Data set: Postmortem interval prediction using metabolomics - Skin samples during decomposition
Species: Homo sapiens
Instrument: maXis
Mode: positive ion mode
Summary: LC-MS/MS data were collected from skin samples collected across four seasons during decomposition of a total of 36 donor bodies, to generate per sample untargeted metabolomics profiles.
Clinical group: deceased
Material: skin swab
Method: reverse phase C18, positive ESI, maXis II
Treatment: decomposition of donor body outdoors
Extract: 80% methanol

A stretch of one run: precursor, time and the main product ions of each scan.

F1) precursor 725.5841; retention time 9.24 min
strong (>30%): 725.5901
medium (5-30%): 283.2591 723.5751
weak (<5%): 175.1328 201.1541 233.1735 262.2593 279.2137 293.1924 327.0306 327.1900 371.1101 393.3522 410.3068 430.3184 440.2790 444.3853 488.3357 556.4286 663.1193 705.5527 722.5657

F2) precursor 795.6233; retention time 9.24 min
strong (>30%): 795.6212
medium (5-30%): 280.1669 283.2548 311.2859 384.2473 793.5426
weak (<5%): 117.0900 175.1371 254.1676 279.0645 291.1908 335.1960 447.2813 513.3756 530.3476 544.3727 678.8127 699.9448 728.4587 791.7037 792.5948 793.6029

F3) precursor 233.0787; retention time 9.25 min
strong (>30%): 233.0762
weak (<5%): 110.8993

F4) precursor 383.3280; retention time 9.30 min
strong (>30%): 383.3304
medium (5-30%): 119.0858 247.2523 339.3081 381.3244

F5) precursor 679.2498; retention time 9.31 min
strong (>30%): 337.1038 365.1373
medium (5-30%): 101.0739 135.1118 189.1377 251.1806 260.1836 283.2600 336.9997 337.2877 338.1035 339.0981 366.1328 390.3503 407.2391 422.2992 597.9479 644.5360 675.5168 676.5191 677.4003 677.5175

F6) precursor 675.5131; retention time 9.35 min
strong (>30%): 365.1311 393.2548 675.5141
medium (5-30%): 114.1266 251.0843 280.2620 283.2339 337.1043 394.2678 673.5009
weak (<5%): 79.0393 132.0993 189.1021 267.2733 275.1931 283.2560 288.1610 295.1094 321.1276 367.0765 524.8244 672.3779

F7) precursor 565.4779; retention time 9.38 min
strong (>30%): 565.4708
medium (5-30%): 93.0757 109.1046 113.0967 163.1136 167.1106 245.1938 262.1132 282.2765 300.2626 314.1708 325.1904 328.3369 546.4823 547.5201
weak (<5%): 95.0810 163.1320 198.1863 207.1751 282.2322 283.2654 327.2195

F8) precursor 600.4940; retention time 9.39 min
strong (>30%): 318.2256 600.4964
medium (5-30%): 173.0891 217.1246 245.0519 273.1628 297.2357 316.2224 317.1207 317.1711 319.1682 319.2053 319.2320 336.2754 344.9767 365.1296 366.1293 526.6329 563.3804 577.9748 597.5131 598.4813

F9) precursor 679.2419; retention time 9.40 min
strong (>30%): 283.2634 337.1045 365.1399
medium (5-30%): 168.0910 254.2459 284.2335 284.2681 291.2201 295.1864 336.2651 338.0545 366.1269 369.1255 635.5658 659.5894 663.4322 675.4830 675.6068 676.4594 676.5231 676.6976 677.5394

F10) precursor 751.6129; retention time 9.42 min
strong (>30%): 751.6031
weak (<5%): 133.1054 136.0780 172.1246 223.1773 223.2149 238.2174 249.2415 275.2002 279.2372 292.2201 309.2515 310.3074 315.2939 352.2437 401.3823 438.3275 467.1762 679.6087 748.6005 748.6277 749.6344

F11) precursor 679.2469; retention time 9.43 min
strong (>30%): 283.2654 337.1037 365.1376 676.5068
medium (5-30%): 133.0979 145.0645 148.0638 221.2333 245.1897 247.1799 285.2477 337.0252 338.0514 338.1173 365.0358 366.1412 399.2107 675.5165 676.5537 676.6085 677.4427 677.5064

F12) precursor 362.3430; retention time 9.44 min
strong (>30%): 163.0791 166.1236 237.2019 276.2758 360.3268

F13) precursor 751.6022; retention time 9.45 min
strong (>30%): 751.5996
medium (5-30%): 733.6454
weak (<5%): 219.2061 227.1895 255.2191 260.2461 279.1255 284.1719 287.1755 297.2364 314.2688 332.2696 453.2956 466.3085 470.2606 588.5264 592.5120 708.0159 731.8299 748.6436 749.0936 749.6068

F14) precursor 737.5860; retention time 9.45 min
strong (>30%): 737.5863
medium (5-30%): 101.0390 175.1370 203.1373 316.1805 355.2566 365.1380 366.2795 480.3206
weak (<5%): 107.0241 109.1046 188.1581 209.1461 279.0091 283.2082 292.2233 297.1808 351.2032 468.3536 477.2743 735.4504 735.6477

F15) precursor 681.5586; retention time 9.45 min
strong (>30%): 337.1059 365.1308 681.5587
medium (5-30%): 80.0661 101.0706 131.0275 177.0931 337.0327 338.0793 365.0402 366.1348 423.4945 597.9424 677.5276 679.3656 679.5704
weak (<5%): 263.1687 284.2647 363.2113 366.0510 619.5452 678.5215

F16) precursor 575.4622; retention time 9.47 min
strong (>30%): 575.4647
medium (5-30%): 135.0713 149.1286 155.0773 173.1132 189.1146 195.1693 265.2546 277.2160 279.2148 295.2253 296.2560 297.2729 318.2313 319.2217 321.2310 321.2876 337.1046 406.3545 459.3928 573.3890 573.4378

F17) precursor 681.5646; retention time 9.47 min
strong (>30%): 337.1061 365.1340 681.5569
medium (5-30%): 180.0655 201.1272 338.0611 365.2511 366.1289 679.5157 679.5573
weak (<5%): 157.0398 246.2203 280.2289 319.2355 338.1068 339.1063 366.2767 378.2675 403.2870 443.2220 471.6700 661.5801

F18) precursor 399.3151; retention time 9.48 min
strong (>30%): 203.0179 399.3108
medium (5-30%): 186.1595 187.1919 245.2360 337.1030 383.2438 397.3435

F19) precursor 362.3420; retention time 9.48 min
strong (>30%): 105.0333 164.0808 230.8434 243.1117 360.2661 360.3166

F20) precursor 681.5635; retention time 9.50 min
strong (>30%): 365.1327 681.5600
medium (5-30%): 128.0695 265.2476 281.1241 284.2506 295.2253 297.2467 336.3141 337.0470 337.1012 338.1068 365.0979 366.1387 639.9911
weak (<5%): 195.1491 294.2035 323.2824 566.4871 665.4323 678.4581 678.5137

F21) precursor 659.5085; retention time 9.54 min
strong (>30%): 623.4718 659.5172
medium (5-30%): 83.0622 84.0471 244.8765 263.1935 283.2635 293.2081 319.2205 339.2745 340.1685 341.2083 365.1333 367.3393 369.3288 377.2619 426.7884 575.4288 624.3478 624.4806 657.4820 657.5148

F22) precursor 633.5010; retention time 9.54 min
strong (>30%): 631.4915
medium (5-30%): 173.1117 173.1456 174.1527 189.1579 233.2077 237.1958 257.2262 265.2537 280.2654 287.2332 290.2198 295.2638 297.2287 307.2351 309.1696 349.2395 360.2712 413.3009 631.2587 631.3045 631.4423

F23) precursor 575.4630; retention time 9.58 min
strong (>30%): 575.4632
medium (5-30%): 117.0388 183.1515 195.1404 308.2134 319.2277 320.2411 337.1076 366.1092 573.4482 573.4711
weak (<5%): 95.0841 180.1347 235.0630 248.2490 259.2075 260.1936 275.2023 278.2564 279.2321 338.0911 504.4350

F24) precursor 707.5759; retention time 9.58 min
strong (>30%): 365.1350 707.5760
medium (5-30%): 117.0848 133.0976 157.1307 175.1335 178.1192 186.1259 222.2231 233.1443 233.1788 292.1913 323.2820 347.2184 349.2797 366.1468 446.2838 563.3431 622.3243 665.4501 676.5105
weak (<5%): 316.2038

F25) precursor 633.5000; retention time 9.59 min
strong (>30%): 631.4883 633.5089
medium (5-30%): 95.0832 141.0871 195.1212 279.2343 283.2449 283.2726 305.2555 318.0580 321.2383 351.2439 357.3029 374.2160 379.2613 543.4257 603.3151 617.4433 617.5733 629.4775 630.4490 631.3848

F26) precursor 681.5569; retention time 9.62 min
strong (>30%): 337.1060 365.1352 366.1360 681.5671
medium (5-30%): 100.1142 137.0858 231.9452 278.2183 299.3054 338.0712 338.0974 367.1308 371.3363 395.3618 401.2234 405.2638 415.3429 429.3331 664.6089 678.4609 679.1824 679.5389

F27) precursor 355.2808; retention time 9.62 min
strong (>30%): 355.2770
medium (5-30%): 166.1103 265.2170 311.2932 313.1403 337.8982

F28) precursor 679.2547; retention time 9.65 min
strong (>30%): 337.1018 365.1403 366.1402
medium (5-30%): 203.2512 278.1133 283.2684 284.2737 338.0978 353.2366 365.0106 365.0531 366.0816 366.1814 381.2204 413.2319 509.3583 660.4103 660.5797 664.6152 675.5313 676.5609 677.6079

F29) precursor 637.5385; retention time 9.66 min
strong (>30%): 189.1632 219.1834 251.2305 265.1093 279.2362 297.2283 325.1960 339.2977 353.2462 353.2755 617.5157 618.5280 635.4252 635.4847 635.5265
medium (5-30%): 153.1296 261.1978 262.2347 343.1479 353.3289 400.1196 600.5858

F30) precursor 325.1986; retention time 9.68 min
strong (>30%): 325.1974
medium (5-30%): 267.1541 309.1683 310.2221
weak (<5%): 213.0439 270.1051 322.6524

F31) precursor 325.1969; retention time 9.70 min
strong (>30%): 325.1958
medium (5-30%): 77.9283 151.0475 205.1175 238.8887 269.1280

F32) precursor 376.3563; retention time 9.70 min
strong (>30%): 376.3546
medium (5-30%): 166.1275 168.1425
weak (<5%): 95.0824 167.1084 223.1758 236.2010 278.2570 302.0199 348.3299 360.3360

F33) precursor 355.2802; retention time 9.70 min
strong (>30%): 355.2792
medium (5-30%): 95.0857 171.0261 193.9175 222.0504 303.2242

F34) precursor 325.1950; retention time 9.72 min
strong (>30%): 325.1971
medium (5-30%): 147.1726 220.8721 250.1760 306.2376

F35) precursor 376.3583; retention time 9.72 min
strong (>30%): 166.1118 196.1970 264.2391 311.1178 374.3311
medium (5-30%): 352.9903

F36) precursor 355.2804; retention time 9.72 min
strong (>30%): 355.2779
medium (5-30%): 171.0123 183.1348 307.2132 311.1687 314.0184 353.1931
weak (<5%): 279.2457

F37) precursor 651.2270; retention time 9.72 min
strong (>30%): 337.1088 338.1072
medium (5-30%): 141.1328 165.1037 245.2162 254.2415 255.2626 339.1138 468.2124 608.3784 647.5498 648.5229 649.4732 649.5317
weak (<5%): 252.2639 262.2287 300.1280 407.2650 492.3726 520.3839 608.2976 649.4216

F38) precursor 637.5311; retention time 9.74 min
strong (>30%): 637.5256
medium (5-30%): 97.1054 167.1190 191.1410 234.2357 251.2443 261.2217 279.2401 297.2405 316.7118 322.2033 323.3028 325.1945 337.1005 337.2613 339.2882 353.2420 355.2909 365.1449 634.4906 635.4954 635.5294

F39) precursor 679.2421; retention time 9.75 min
strong (>30%): 337.1003 365.1318 366.1391
medium (5-30%): 166.9754 175.1429 265.2466 283.2623 337.0605 338.0973 365.0490 366.0553 367.1437 406.0833 425.3394 451.3195 563.4655 572.3999 676.5145 676.5505 677.4332 677.4838 677.5198

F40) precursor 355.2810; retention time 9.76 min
strong (>30%): 355.2761
medium (5-30%): 175.0647 229.1403 248.0369 303.0079 337.2689 353.0822

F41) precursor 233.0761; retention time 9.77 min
strong (>30%): 233.0767
weak (<5%): 167.9593

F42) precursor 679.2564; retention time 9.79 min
strong (>30%): 337.1024 365.1358
medium (5-30%): 338.1043 366.1385 677.5339
weak (<5%): 165.1407 268.1136 283.2643 284.2168 335.2137 337.0335 353.3011 365.0573 366.0214 367.1191 367.1489 369.2201 378.2612 515.3388 596.4450 676.5281 676.6160

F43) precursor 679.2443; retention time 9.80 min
strong (>30%): 337.1062 365.1369
medium (5-30%): 365.0273 366.1102 366.1434 677.4550
weak (<5%): 163.0836 211.1336 229.1800 283.2814 305.1955 309.2820 328.3554 335.1634 338.1032 339.0916 351.2325 365.0645 367.1374 411.2351 425.3164 623.4351

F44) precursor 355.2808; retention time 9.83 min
strong (>30%): 355.2792
medium (5-30%): 133.0964 293.2433 309.3013 313.1328 349.1916 353.2452 353.2827
weak (<5%): 279.1978

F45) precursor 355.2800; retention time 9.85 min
strong (>30%): 193.1808

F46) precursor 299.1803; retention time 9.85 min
strong (>30%): 299.1787
medium (5-30%): 109.1029 233.0653 244.2058 251.2172

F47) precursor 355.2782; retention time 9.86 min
strong (>30%): 355.2781
medium (5-30%): 90.9784 109.1035 176.7825 196.8667 217.0827 222.0587 253.2344 254.1087 269.8508 315.1895 330.0651 353.2193
weak (<5%): 288.1261

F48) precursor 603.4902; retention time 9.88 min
strong (>30%): 365.1357 601.4791
medium (5-30%): 195.1021 240.1041 261.0827 261.1145 267.1588 274.1008 317.2176 318.2431 319.1482 319.2267 322.3057 342.2430 347.2126 347.2595 366.1463 445.2405 580.3397 600.3913 601.3737 601.4312

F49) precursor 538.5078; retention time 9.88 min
strong (>30%): 264.2692 265.2699 520.4958
medium (5-30%): 229.1557 236.2390 252.2673 264.2185 282.2505 282.2793 283.1928 490.5059 521.5165 536.5377
weak (<5%): 237.2327 253.2580 295.1350 327.2019 338.1147 502.4493 520.3475 520.4028 536.4390

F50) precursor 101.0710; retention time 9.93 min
strong (>30%): 101.0680
medium (5-30%): 101.0342

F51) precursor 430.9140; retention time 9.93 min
strong (>30%): 226.9483
medium (5-30%): 81.0702 153.8411 158.9466 158.9690 188.0943 228.9523 277.1693 287.8084 290.9138 294.9341 362.8924 362.9377 429.0082 429.3253
weak (<5%): 227.9349

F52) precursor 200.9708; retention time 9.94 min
strong (>30%): 200.9701
medium (5-30%): 102.9462 115.9652 132.9920 141.0560 160.9452 161.1403 162.9767 177.9456 177.9727 178.9784 191.0487 195.9165 196.9497

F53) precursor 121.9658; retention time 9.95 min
strong (>30%): 81.9352 112.9442 113.9556

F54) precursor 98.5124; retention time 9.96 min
strong (>30%): 86.9897 87.0050 97.0071
